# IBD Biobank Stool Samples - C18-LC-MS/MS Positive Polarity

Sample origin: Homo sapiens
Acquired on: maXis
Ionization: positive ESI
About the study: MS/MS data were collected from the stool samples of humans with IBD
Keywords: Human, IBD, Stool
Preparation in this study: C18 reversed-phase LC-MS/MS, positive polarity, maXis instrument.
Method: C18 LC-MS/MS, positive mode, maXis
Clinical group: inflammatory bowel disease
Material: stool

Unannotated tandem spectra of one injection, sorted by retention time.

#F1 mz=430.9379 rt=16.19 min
63.9787 (138)
90.9841 (251)
158.9720 (999)
162.1063 (125)
182.9022 (140)
184.8999 (465)
195.0830 (127)
226.9636 (748)
258.1616 (122)
294.9492 (147)

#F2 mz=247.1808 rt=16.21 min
107.0672 (58)
124.0939 (999)
125.0977 (52)
148.0960 (355)
149.0969 (49)
165.1228 (176)
189.1270 (55)
206.1534 (35)

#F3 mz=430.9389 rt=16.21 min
90.9828 (196)
158.9729 (999)
184.9002 (186)
223.0658 (69)
226.9630 (454)
227.9703 (79)
237.1274 (64)
318.8952 (66)
428.3945 (69)
429.3569 (95)

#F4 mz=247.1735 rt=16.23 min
107.0634 (161)
124.0907 (999)
125.0926 (93)
148.0908 (392)
149.0927 (38)
165.1172 (186)
189.1178 (50)

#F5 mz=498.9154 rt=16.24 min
90.9790 (178)
158.9164 (105)
158.9687 (999)
184.8946 (120)
217.9293 (108)
226.9550 (393)
294.9832 (131)
341.0858 (104)
357.7006 (285)
373.3456 (117)

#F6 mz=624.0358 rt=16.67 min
393.9678 (38)
415.9719 (32)
455.9874 (39)
477.9888 (54)
540.0054 (164)
558.0173 (62)
622.0292 (999)
624.0344 (34)

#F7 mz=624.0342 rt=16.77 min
331.9523 (31)
393.9701 (46)
455.9882 (30)
475.9914 (40)
477.9892 (60)
540.0054 (147)
558.0153 (46)
622.0284 (999)

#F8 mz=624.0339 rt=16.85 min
393.9694 (45)
413.9754 (35)
475.9902 (39)
477.9888 (71)
540.0062 (157)
558.0150 (48)
622.0291 (999)

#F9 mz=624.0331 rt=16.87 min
393.9714 (30)
475.9942 (33)
477.9878 (67)
540.0048 (128)
558.0157 (51)
622.0289 (999)

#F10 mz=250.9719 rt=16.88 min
79.0010 (139)
97.9669 (151)
113.9637 (350)
115.9600 (999)
116.9626 (139)
117.9584 (242)
133.9709 (379)
171.0106 (143)
177.9232 (141)
200.9820 (141)

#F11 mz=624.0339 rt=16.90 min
393.9694 (47)
475.9951 (32)
477.9873 (67)
540.0052 (144)
558.0150 (54)
622.0289 (999)
